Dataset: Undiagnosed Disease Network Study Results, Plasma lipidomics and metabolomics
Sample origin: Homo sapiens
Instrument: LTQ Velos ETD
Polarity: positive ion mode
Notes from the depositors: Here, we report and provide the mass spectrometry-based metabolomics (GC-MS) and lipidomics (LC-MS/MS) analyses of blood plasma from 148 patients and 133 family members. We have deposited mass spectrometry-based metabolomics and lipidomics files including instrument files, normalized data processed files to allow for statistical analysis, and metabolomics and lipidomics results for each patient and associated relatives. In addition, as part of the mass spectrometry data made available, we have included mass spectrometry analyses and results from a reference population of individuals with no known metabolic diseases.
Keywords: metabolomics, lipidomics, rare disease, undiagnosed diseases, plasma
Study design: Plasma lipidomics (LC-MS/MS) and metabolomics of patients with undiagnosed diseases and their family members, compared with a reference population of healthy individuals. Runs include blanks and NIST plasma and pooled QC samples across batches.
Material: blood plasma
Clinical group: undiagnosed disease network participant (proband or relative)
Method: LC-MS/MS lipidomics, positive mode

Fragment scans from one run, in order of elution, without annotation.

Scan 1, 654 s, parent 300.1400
107.1306 <0.08> 122.9471 <0.06> 138.8811 <0.41> 140.1006 <0.16> 165.2045 <0.09> 168.8111 <0.13> 174.1438 <0.10> 199.1895 <0.06> 214.8314 <0.10> 241.0434 <0.22>
241.9999 <0.15> 245.1046 <0.07> 254.2763 <0.08> 256.7875 <0.22> 270.0628 <0.10> 276.8705 <0.11> 283.2983 <1.00> 284.3261 <0.09>

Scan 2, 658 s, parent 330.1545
107.9575 <0.07> 136.9642 <0.06> 145.0989 <0.10> 165.0949 <0.05> 168.9642 <0.07> 181.9352 <0.06> 185.9609 <0.30> 186.9833 <0.06> 207.0099 <1.00> 245.0851 <0.05>
258.0440 <0.09> 266.9647 <0.06> 268.3189 <0.21> 270.1418 <0.05> 272.1688 <0.08> 284.2154 <0.06> 312.1933 <0.26> 313.1645 <0.35>

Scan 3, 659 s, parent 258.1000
147.8989 <0.07> 161.1242 <0.06> 177.8554 <0.05> 216.2531 <0.05> 239.2311 <0.05> 240.1633 <0.48> 241.1136 <1.00>

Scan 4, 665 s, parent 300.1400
95.0710 <0.11> 172.1146 <0.17> 173.0187 <0.10> 178.0041 <0.08> 198.2554 <0.17> 202.2443 <0.17> 212.1877 <0.15> 226.2430 <0.14> 227.9405 <0.12> 235.0429 <0.08>
241.0901 <0.11> 254.2647 <0.09> 255.0529 <0.19> 259.2913 <0.13> 263.8568 <0.24> 282.0793 <0.73> 283.0963 <1.00> 284.1012 <0.14>

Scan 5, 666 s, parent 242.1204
81.0577 <0.17> 125.0376 <0.06> 126.0593 <0.08> 141.9407 <0.09> 154.0374 <0.06> 158.1132 <0.07> 164.0908 <0.08> 166.9580 <0.12> 178.1296 <0.11> 182.0866 <1.00>
183.1185 <0.21> 196.2166 <0.27> 200.0682 <0.17> 206.1156 <0.26> 210.1081 <0.07> 223.1506 <0.18> 224.0764 <0.63> 225.1555 <0.72>

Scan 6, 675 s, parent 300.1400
81.0016 <0.07> 106.0268 <0.15> 114.0728 <0.12> 124.1015 <0.04> 168.0895 <0.16> 171.1705 <0.07> 176.1584 <0.17> 194.0467 <0.05> 199.9590 <0.05> 226.1104 <0.06>
240.0477 <0.38> 242.2006 <0.10> 257.0566 <0.13> 258.0704 <0.12> 264.2550 <0.12> 283.0644 <1.00>

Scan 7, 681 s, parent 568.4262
337.3214 <0.04> 338.1700 <0.34> 430.2510 <0.10> 476.2481 <1.00> 550.3618 <0.08> 551.3912 <0.06>

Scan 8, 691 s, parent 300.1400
114.1015 <0.19> 123.0744 <0.10> 136.9980 <0.05> 138.8499 <0.05> 168.0587 <0.16> 171.1036 <0.07> 194.0822 <0.04> 199.1933 <0.07> 200.1322 <0.04> 242.2529 <0.07>
257.1667 <0.06> 258.0173 <0.16> 264.1344 <0.06> 265.0207 <0.04> 282.1929 <0.63> 283.2763 <1.00>

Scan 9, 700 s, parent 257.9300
104.1359 <0.18> 116.0060 <0.11> 128.1548 <0.08> 129.0103 <0.11> 155.1198 <0.09> 169.1270 <0.27> 170.1424 <0.09> 178.9887 <0.10> 183.1770 <0.07> 198.2020 <0.12>
213.0536 <0.08> 215.1047 <0.15> 216.2261 <0.15> 223.1902 <0.10> 230.1778 <0.14> 239.2017 <0.28> 240.2871 <0.78> 241.0710 <1.00>

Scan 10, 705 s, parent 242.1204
100.0696 <0.12> 112.1169 <0.07> 123.1096 <0.06> 125.1067 <0.14> 142.1174 <0.07> 149.9595 <0.06> 162.1906 <0.06> 164.1829 <0.10> 166.1601 <0.07> 182.1806 <0.59>
196.1215 <0.08> 200.1747 <0.10> 205.1366 <0.07> 206.2199 <0.21> 214.0012 <0.06> 223.0051 <0.10> 224.1669 <1.00> 225.1453 <0.26>

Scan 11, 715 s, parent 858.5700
598.3327 <0.20> 669.4860 <0.15> 723.4166 <0.17> 742.3270 <0.15> 761.3295 <0.26> 773.2115 <0.66> 773.9865 <0.48> 795.2707 <0.22> 798.5978 <0.23> 799.5090 <0.29>
800.2758 <0.26> 801.3484 <0.33> 802.4206 <1.00> 816.3826 <0.28> 822.4861 <0.28> 839.6085 <0.18> 840.4050 <0.49> 841.4005 <0.37>

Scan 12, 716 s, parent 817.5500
219.1470 <0.10> 576.2321 <1.00> 632.2333 <1.00> 688.3036 <0.15>

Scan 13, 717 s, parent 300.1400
106.0148 <0.07> 110.1453 <0.07> 139.0344 <0.12> 160.1922 <0.17> 165.0517 <0.13> 194.2408 <0.15> 196.2323 <0.08> 206.0104 <0.10> 215.0370 <0.18> 236.1481 <0.11>
237.1859 <0.08> 240.1381 <0.09> 241.2986 <0.10> 254.2701 <0.16> 255.2774 <0.08> 258.9354 <0.15> 282.2587 <0.76> 283.1513 <1.00>

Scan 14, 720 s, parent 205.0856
104.0697 <0.10> 205.0860 <1.00>

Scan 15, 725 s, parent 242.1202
95.1248 <0.07> 141.0646 <0.05> 144.0701 <0.06> 182.0275 <0.53> 183.1243 <0.07> 196.1452 <0.09> 199.8918 <0.13> 224.0659 <1.00> 225.2375 <0.22>

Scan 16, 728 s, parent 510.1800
237.0792 <1.00> 238.0798 <0.34> 239.0757 <0.77>

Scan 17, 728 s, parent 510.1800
237.0382 <0.17> 238.0460 <0.07> 239.0338 <0.17> 460.2727 <0.06> 461.0853 <1.00>

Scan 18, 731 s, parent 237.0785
104.0487 <0.32> 105.0546 <0.06> 109.0941 <0.11> 123.0007 <0.13> 136.9978 <0.05> 161.0753 <0.10> 162.8912 <0.05> 171.1663 <0.07> 177.1258 <0.19> 179.0519 <0.18>
181.1544 <0.06> 190.9787 <0.19> 195.0271 <0.10> 200.8808 <0.07> 205.1318 <0.07> 218.1291 <0.08> 219.1057 <1.00> 220.0803 <0.07>

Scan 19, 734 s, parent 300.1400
90.0087 <0.09> 124.0426 <0.10> 141.0852 <0.10> 165.0551 <0.10> 170.1762 <0.08> 171.7986 <0.06> 175.9470 <0.17> 184.1723 <0.11> 204.1130 <0.17> 205.1993 <0.09>
212.1717 <0.06> 230.2597 <0.08> 254.0757 <0.21> 255.2261 <0.17> 268.2128 <0.08> 282.0673 <0.56> 283.2382 <1.00> 285.2523 <0.16>

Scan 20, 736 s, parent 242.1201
97.0885 <0.07> 108.1148 <0.05> 150.1302 <0.05> 154.9976 <0.06> 165.0848 <0.07> 170.1573 <0.05> 180.9989 <0.12> 182.0611 <0.58> 183.1377 <0.09> 184.0957 <0.05>
188.1602 <0.09> 196.0553 <0.19> 200.0811 <0.13> 206.9751 <0.15> 214.1270 <0.11> 223.1982 <0.08> 224.1172 <1.00> 225.0589 <0.24>

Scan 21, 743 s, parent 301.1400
227.2111 <0.07> 240.2229 <1.00> 241.2914 <0.06> 243.2967 <0.04> 245.0354 <0.06> 268.7160 <0.05> 273.0657 <0.05> 283.2711 <0.13>

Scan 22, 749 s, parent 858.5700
514.3683 <0.13> 598.5116 <0.18> 654.6000 <0.13> 665.1305 <0.14> 715.3746 <0.14> 722.6230 <0.38> 723.3550 <0.24> 739.8337 <0.13> 757.5057 <0.19> 760.4168 <0.30>
761.3292 <0.36> 773.3059 <1.00> 774.2787 <0.26> 800.2343 <0.35> 801.2009 <0.12> 822.4465 <0.27> 840.3256 <0.75> 841.5426 <0.53>

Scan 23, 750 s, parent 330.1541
145.1172 <0.07> 169.0711 <0.09> 183.1486 <0.07> 185.9472 <0.39> 207.1229 <1.00> 245.1578 <0.06> 248.1063 <0.05> 253.1619 <0.09> 256.1059 <0.08> 268.3154 <0.27>
270.1066 <0.07> 271.2129 <0.05> 272.1732 <0.10> 284.2472 <0.06> 298.2638 <0.07> 311.2102 <0.06> 312.2815 <0.36> 313.2085 <0.27>

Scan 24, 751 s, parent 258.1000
107.0925 <0.07> 143.9813 <0.08> 145.0297 <0.05> 186.0424 <0.09> 201.2176 <0.08> 211.2101 <0.04> 212.1877 <0.07> 213.0377 <0.05> 216.0674 <0.05> 222.1552 <0.09>
240.0191 <0.23> 241.0679 <1.00> 258.0976 <0.09>

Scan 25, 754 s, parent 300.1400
106.1211 <0.34> 122.0471 <0.15> 139.0679 <0.16> 154.1211 <0.15> 197.2132 <0.15> 213.1205 <0.14> 214.0882 <0.18> 215.1337 <0.21> 224.2600 <0.66> 225.2251 <0.20>
229.9822 <0.17> 236.0801 <0.25> 237.0896 <0.54> 240.2489 <0.66> 252.1688 <0.23> 258.1618 <0.48> 265.2818 <0.40> 283.2051 <1.00>

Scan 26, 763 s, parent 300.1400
95.1090 <0.05> 147.0166 <0.07> 168.1253 <0.10> 180.8980 <0.05> 188.9563 <0.04> 199.0929 <0.05> 214.9559 <0.05> 217.8989 <0.06> 226.2570 <0.08> 227.1091 <0.06>
229.1572 <0.04> 232.0202 <0.06> 241.1518 <0.13> 242.0875 <0.04> 253.0947 <0.08> 259.0304 <0.08> 283.2336 <0.59> 300.1375 <1.00>

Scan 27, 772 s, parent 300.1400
111.0861 <0.06> 112.9940 <0.11> 152.0793 <0.07> 153.1649 <0.12> 168.1907 <0.21> 202.1705 <0.08> 240.1838 <0.36> 241.1084 <0.16> 245.2744 <0.09> 254.1523 <0.27>
258.1566 <0.27> 258.9288 <0.07> 264.1819 <0.24> 265.0855 <0.15> 269.9627 <0.07> 282.2397 <0.62> 283.3098 <1.00> 291.2976 <0.07>

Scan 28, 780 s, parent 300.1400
85.0870 <0.09> 95.1186 <0.06> 116.1022 <0.08> 136.1217 <0.14> 159.1715 <0.07> 168.1018 <0.10> 177.1900 <0.08> 191.9312 <0.06> 214.8138 <0.09> 226.0271 <0.17>
240.1019 <0.36> 241.9844 <0.21> 254.2680 <0.16> 258.0205 <0.09> 273.3203 <0.09> 283.3105 <1.00> 285.0302 <0.06> 292.3020 <0.11>

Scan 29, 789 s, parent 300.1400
83.9517 <0.06> 123.9828 <0.05> 137.1484 <0.06> 155.1057 <0.04> 159.0563 <0.08> 165.0373 <0.06> 179.0525 <0.05> 205.0779 <0.17> 229.2150 <0.07> 240.0206 <0.16>
254.0923 <0.07> 258.8220 <0.05> 264.1564 <0.07> 264.8686 <0.16> 282.0920 <0.36> 283.0736 <1.00>

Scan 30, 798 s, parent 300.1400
135.8979 <0.06> 136.9763 <0.06> 151.0101 <0.13> 164.9473 <0.11> 166.9651 <0.06> 179.9491 <0.22> 183.1437 <0.12> 202.0390 <0.06> 222.0688 <0.16> 228.1021 <0.12>
240.1903 <0.13> 240.8666 <0.07> 242.1525 <0.19> 243.2266 <0.07> 258.1528 <0.23> 282.1471 <0.60> 283.0927 <1.00> 283.7916 <0.06>

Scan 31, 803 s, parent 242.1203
81.0668 <0.08> 98.0700 <0.07> 140.0997 <0.14> 142.0872 <0.10> 155.0837 <0.06> 156.1615 <0.12> 179.1065 <0.13> 180.9947 <0.07> 182.1070 <0.69> 183.2137 <0.11>
185.1113 <0.07> 196.0671 <0.20> 199.9897 <0.32> 200.9712 <0.10> 210.1595 <0.06> 223.1259 <0.16> 224.1768 <1.00> 225.1759 <0.71>

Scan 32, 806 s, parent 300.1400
123.0143 <0.08> 131.0342 <0.13> 138.0042 <0.06> 152.1124 <0.12> 168.0325 <0.13> 214.0050 <0.10> 222.1331 <0.27> 223.1006 <0.13> 223.8701 <0.08> 225.9087 <0.13>
237.0337 <0.11> 240.1225 <0.24> 244.1433 <0.10> 268.2385 <0.15> 271.2874 <0.11> 272.1616 <0.09> 282.2779 <0.46> 283.1687 <1.00>

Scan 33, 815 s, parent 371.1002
149.0449 <0.06> 266.9989 <0.57> 281.0513 <0.11> 285.0096 <1.00> 299.0618 <0.05> 355.0699 <0.83>

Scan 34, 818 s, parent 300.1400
83.0511 <0.14> 162.1023 <0.15> 163.0725 <0.11> 169.0898 <0.08> 184.1039 <0.08> 187.2171 <0.07> 197.1825 <0.12> 199.1756 <0.09> 214.9442 <0.12> 234.1814 <0.61>
240.1104 <0.07> 241.1815 <0.34> 246.2066 <0.21> 258.2707 <0.13> 265.2481 <0.36> 282.2762 <1.00> 283.2245 <0.69> 284.0044 <0.10>

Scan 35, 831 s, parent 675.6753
184.0731 <1.00> 185.0767 <0.29> 186.0776 <0.12>

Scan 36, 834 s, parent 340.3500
304.2870 <0.08> 305.2670 <0.47> 322.3499 <0.12> 323.2667 <1.00>

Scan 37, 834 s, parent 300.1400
115.1462 <0.08> 138.0908 <0.05> 140.0582 <0.51> 156.1616 <0.10> 172.1484 <0.06> 195.0515 <0.24> 215.2661 <0.10> 217.1631 <0.12> 223.2550 <0.14> 234.1617 <0.06>
240.0565 <0.18> 251.8258 <0.06> 254.1793 <0.07> 255.2216 <0.07> 264.1649 <0.14> 265.2483 <0.17> 282.2716 <0.40> 283.2490 <1.00>

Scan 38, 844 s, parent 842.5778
255.1201 <0.86> 284.7398 <0.46> 425.2756 <0.76> 508.5460 <0.60> 568.2704 <0.50> 680.3505 <0.48> 694.9958 <0.66> 710.4291 <0.49> 712.1768 <0.74> 733.6107 <0.54>
761.3442 <0.65> 779.6918 <0.65> 780.4613 <0.63> 782.6063 <0.83> 822.5375 <0.54> 823.4553 <0.75> 824.7596 <0.46> 828.1125 <1.00>

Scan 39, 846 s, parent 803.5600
184.0736 <0.05> 219.1741 <1.00> 220.1776 <0.81> 221.1806 <0.16>

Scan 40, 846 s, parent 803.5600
203.0972 <0.06> 219.1088 <1.00> 220.1024 <0.77> 221.1220 <0.17> 730.3265 <0.09> 785.6808 <0.14> 786.4263 <0.28>

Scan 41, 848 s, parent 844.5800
184.0478 <0.10> 264.2216 <0.75> 283.0415 <0.15> 502.4268 <0.71> 517.8942 <0.11> 520.4641 <1.00> 584.4027 <0.16> 679.6456 <0.13> 682.5604 <0.24> 689.3579 <0.10>
759.2895 <0.30> 784.7289 <0.13> 785.4327 <0.29> 786.6940 <0.16> 787.7897 <0.14> 788.5334 <0.43> 826.0314 <0.20> 826.8414 <0.15>

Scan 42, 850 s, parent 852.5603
396.3987 <0.13> 427.2540 <0.15> 478.1344 <0.13> 668.4788 <0.14> 720.9910 <0.13> 722.6359 <0.14> 732.5349 <0.15> 738.3841 <0.15> 752.4690 <0.13> 765.5631 <0.29>
767.5104 <1.00> 793.6029 <0.52> 794.7186 <0.26> 816.6237 <0.33> 818.1696 <0.26> 820.8367 <0.14> 834.5079 <0.58> 835.3251 <0.59>

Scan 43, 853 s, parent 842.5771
184.0995 <0.05> 243.2408 <0.08> 245.1233 <0.07> 292.2822 <0.06> 355.3298 <0.04> 388.2402 <0.04> 411.1060 <0.07> 551.7390 <0.05> 566.3429 <0.05> 705.7775 <0.09>
720.9319 <0.07> 757.4371 <1.00> 758.0585 <0.13> 789.5768 <0.08> 823.7745 <0.10> 824.7006 <0.14> 825.3499 <0.12> 833.9323 <0.07>

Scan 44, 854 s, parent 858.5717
422.0473 <0.28> 467.0912 <0.26> 640.2019 <0.61> 722.3171 <0.18> 757.6298 <0.39> 772.7820 <0.44> 773.4093 <0.89> 774.3054 <0.20> 777.9313 <0.18> 798.4245 <0.79>
799.3967 <0.21> 800.6799 <0.45> 808.6343 <0.21> 814.8175 <0.35> 816.0638 <0.28> 822.5082 <0.58> 840.3983 <1.00> 841.2917 <0.59>

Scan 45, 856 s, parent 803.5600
184.0731 <1.00> 185.0764 <0.14> 219.1741 <0.83> 220.1777 <0.65> 221.1798 <0.13>

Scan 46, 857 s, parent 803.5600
183.9835 <0.09> 203.0801 <0.05> 219.1159 <1.00> 220.1325 <0.99> 221.1079 <0.15> 413.3029 <0.08> 729.5097 <0.05> 730.4471 <0.11> 785.4717 <0.17> 786.4243 <0.44>

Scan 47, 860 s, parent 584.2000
237.0793 <1.00> 238.0798 <0.34> 239.0757 <0.54> 311.0981 <0.05> 313.0949 <0.06>

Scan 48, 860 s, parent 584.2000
236.9806 <0.20> 238.0110 <0.09> 238.9978 <0.13> 373.0164 <0.06> 534.9894 <1.00>

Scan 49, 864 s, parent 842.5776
156.9372 <0.10> 156.9936 <0.10> 183.1502 <0.13> 184.0730 <1.00> 271.1102 <0.14> 356.2106 <0.10> 425.4411 <0.11> 435.1818 <0.12> 502.9452 <0.11> 574.4717 <0.24>
624.1993 <0.12> 659.1849 <0.10> 659.4608 <0.25> 698.4697 <0.17> 722.5488 <0.27> 736.3203 <0.14> 758.8698 <0.12> 768.2833 <0.12>

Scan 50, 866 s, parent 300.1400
97.0077 <0.04> 158.9239 <0.14> 167.9648 <0.08> 215.8354 <0.05> 223.1134 <0.04> 225.1742 <0.13> 227.0922 <0.06> 240.0874 <0.12> 242.1752 <0.09> 253.2204 <0.11>
265.2996 <0.13> 268.2632 <0.28> 282.2393 <0.55> 283.2133 <1.00> 285.1205 <0.05>

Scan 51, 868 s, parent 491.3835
123.1328 <0.07> 305.2366 <0.06> 365.3271 <0.05> 371.1064 <0.14> 377.2744 <0.05> 403.2273 <0.13> 417.1379 <0.07> 427.3476 <0.05> 431.2350 <0.18> 432.2624 <0.05>
433.1700 <0.15> 435.0604 <0.11> 455.3919 <0.14> 459.3469 <0.12> 473.2426 <1.00> 474.2091 <0.18> 482.7189 <0.42> 483.3948 <0.13>

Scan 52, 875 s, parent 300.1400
98.1209 <0.03> 108.8931 <0.04> 126.1159 <0.03> 135.1370 <0.05> 138.0852 <0.05> 140.1492 <0.05> 155.0799 <0.04> 158.1019 <0.08> 198.0703 <0.06> 214.8402 <0.03>
240.0937 <0.05> 256.2499 <0.04> 265.2323 <0.13> 270.2071 <0.03> 272.1890 <0.06> 282.2119 <0.37> 283.1638 <0.54> 300.1397 <1.00>

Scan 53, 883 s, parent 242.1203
98.1327 <0.18> 123.0192 <0.10> 128.1104 <0.07> 142.1013 <0.07> 144.0037 <0.13> 160.1051 <0.10> 165.2144 <0.07> 166.1359 <0.13> 169.1270 <0.13> 181.9524 <0.72>
183.1578 <0.16> 196.0817 <0.36> 199.8162 <0.19> 201.0069 <0.07> 206.1944 <0.12> 211.8947 <0.09> 224.2067 <1.00> 225.1443 <0.59>

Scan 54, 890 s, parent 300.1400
125.1209 <0.19> 147.1155 <0.09> 167.9322 <0.28> 169.1210 <0.16> 189.2302 <0.10> 211.1749 <0.16> 212.1106 <0.09> 227.0825 <0.13> 240.1845 <0.27> 241.0738 <0.16>
241.8336 <0.10> 254.2052 <0.25> 257.1718 <0.15> 257.9860 <0.09> 259.1010 <0.14> 265.2571 <0.09> 282.2147 <0.94> 283.1316 <1.00>

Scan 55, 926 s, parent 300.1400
156.1723 <0.04> 168.0859 <0.15> 174.0541 <0.16> 187.2239 <0.10> 187.9081 <0.04> 211.2345 <0.05> 224.2440 <0.07> 240.1259 <0.29> 241.1334 <0.24> 252.1083 <0.05>
258.2716 <0.12> 259.3220 <0.05> 268.1309 <0.08> 281.9646 <0.18> 283.1220 <1.00> 283.8244 <0.10>

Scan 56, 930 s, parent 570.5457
123.0597 <0.07> 135.1170 <0.09> 137.0377 <0.05> 149.0685 <0.06> 207.1239 <0.05> 225.1509 <0.51> 254.2486 <0.19> 271.3085 <0.06> 272.2837 <1.00> 328.4067 <0.16>
371.3000 <0.06> 496.4968 <0.14> 514.5557 <0.04> 552.4636 <0.07> 553.4023 <0.18>

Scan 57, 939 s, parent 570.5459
121.0517 <0.06> 123.1004 <0.06> 135.0244 <0.10> 149.1187 <0.06> 207.1639 <0.04> 225.1305 <0.41> 254.2196 <0.22> 271.3114 <0.09> 272.2255 <1.00> 328.2626 <0.13>
371.1895 <0.05> 496.4429 <0.13> 513.2818 <0.05> 514.1950 <0.24> 553.3680 <0.10>

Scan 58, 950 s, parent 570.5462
120.9939 <0.05> 123.0210 <0.05> 134.9846 <0.10> 137.0374 <0.05> 149.0596 <0.05> 151.0886 <0.04> 207.1538 <0.05> 225.1418 <0.46> 254.2814 <0.21> 271.3320 <0.07>
272.2589 <1.00> 328.3033 <0.16> 496.4720 <0.15> 514.3531 <0.07> 553.3846 <0.07>

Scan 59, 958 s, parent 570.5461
121.0492 <0.05> 123.1069 <0.06> 134.9805 <0.11> 137.0150 <0.05> 149.0529 <0.05> 151.1215 <0.04> 163.1836 <0.04> 207.1106 <0.05> 225.1160 <0.50> 254.2217 <0.25>
271.3111 <0.05> 272.2421 <1.00> 328.2660 <0.17> 496.5477 <0.16> 514.4105 <0.04>

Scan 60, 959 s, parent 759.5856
184.0948 <0.43> 281.1096 <0.27> 283.1449 <0.25> 429.1320 <0.24> 448.7783 <0.29> 502.9062 <0.50> 504.1167 <0.40> 572.4717 <0.24> 618.7375 <0.53> 640.4066 <0.34>
685.6088 <0.25> 698.8889 <0.26> 699.6014 <0.54> 700.4317 <1.00> 701.4443 <0.80> 729.5889 <0.57> 741.5607 <0.76> 742.5287 <0.48>

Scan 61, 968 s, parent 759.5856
184.0289 <0.23> 280.9937 <0.30> 281.9934 <0.33> 503.1671 <0.25> 504.0771 <0.44> 606.9473 <0.19> 629.3380 <0.18> 635.4421 <0.65> 661.5558 <0.24> 697.5306 <0.31>
698.6296 <0.27> 699.5079 <0.72> 700.4454 <0.97> 701.4592 <0.64> 723.6718 <0.16> 729.1135 <0.16> 741.5212 <1.00> 742.5236 <0.47>

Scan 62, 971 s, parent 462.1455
147.0651 <0.05> 149.0448 <0.16> 150.0438 <0.06> 223.0639 <0.07> 341.0146 <0.33> 342.0176 <1.00> 359.0282 <0.18> 360.0289 <0.61> 430.0889 <0.29>

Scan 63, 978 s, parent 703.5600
183.9752 <1.00> 184.9875 <0.29> 185.9850 <0.11> 684.5037 <0.04> 685.5000 <0.11>

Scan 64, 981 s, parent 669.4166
184.0834 <0.05> 365.2212 <0.06> 423.3766 <0.05> 518.5432 <0.05> 542.4850 <0.07> 544.4714 <0.34> 545.3910 <0.45> 557.3052 <0.05> 565.4337 <0.05> 569.9960 <0.10>
581.2698 <0.06> 611.2465 <1.00> 613.2248 <0.14> 624.3715 <0.07> 650.3470 <0.06> 651.6345 <0.25> 652.4308 <0.12> 660.6876 <0.18>

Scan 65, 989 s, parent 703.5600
184.0003 <1.00> 184.9612 <0.33> 185.9759 <0.12> 685.5235 <0.15>

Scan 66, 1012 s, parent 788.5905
184.0392 <0.16> 647.4428 <0.07> 729.5267 <0.04> 730.5030 <1.00>

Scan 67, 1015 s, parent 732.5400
183.9762 <1.00> 185.0056 <0.29> 185.9871 <0.11>

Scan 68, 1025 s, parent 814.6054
91.0971 <0.05> 146.9818 <0.33> 184.0732 <1.00> 214.1735 <0.05> 240.0768 <0.04> 262.9470 <0.05> 265.0276 <0.05> 280.0588 <0.06> 336.1765 <0.06> 546.2141 <0.05>
584.5424 <0.05> 609.4937 <0.18> 631.4687 <0.85> 752.7605 <0.05> 755.4612 <0.10> 804.0825 <0.05>

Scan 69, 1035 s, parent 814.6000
627.5183 <0.11> 628.6154 <0.23> 629.5350 <1.00> 755.4763 <0.09> 756.5258 <0.16>

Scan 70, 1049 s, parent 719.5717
184.0138 <1.00> 595.4496 <0.22> 701.4944 <0.18>

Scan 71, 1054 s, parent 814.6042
627.4954 <0.04> 628.5567 <0.07> 629.4614 <0.45> 673.4116 <0.13> 756.4306 <1.00>

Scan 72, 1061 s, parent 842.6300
600.2784 <0.05> 745.5571 <0.04> 782.5265 <0.06> 783.6183 <0.17> 784.6107 <0.21> 804.5432 <1.00> 805.5894 <0.28> 824.6583 <0.07>

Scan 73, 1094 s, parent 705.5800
184.0730 <1.00> 185.0767 <0.25> 186.0775 <0.10>

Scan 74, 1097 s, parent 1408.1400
703.5765 <0.86> 704.5677 <1.00> 705.5623 <0.17> 886.0583 <0.05> 886.6824 <0.46> 887.6073 <0.76> 888.5983 <0.14>
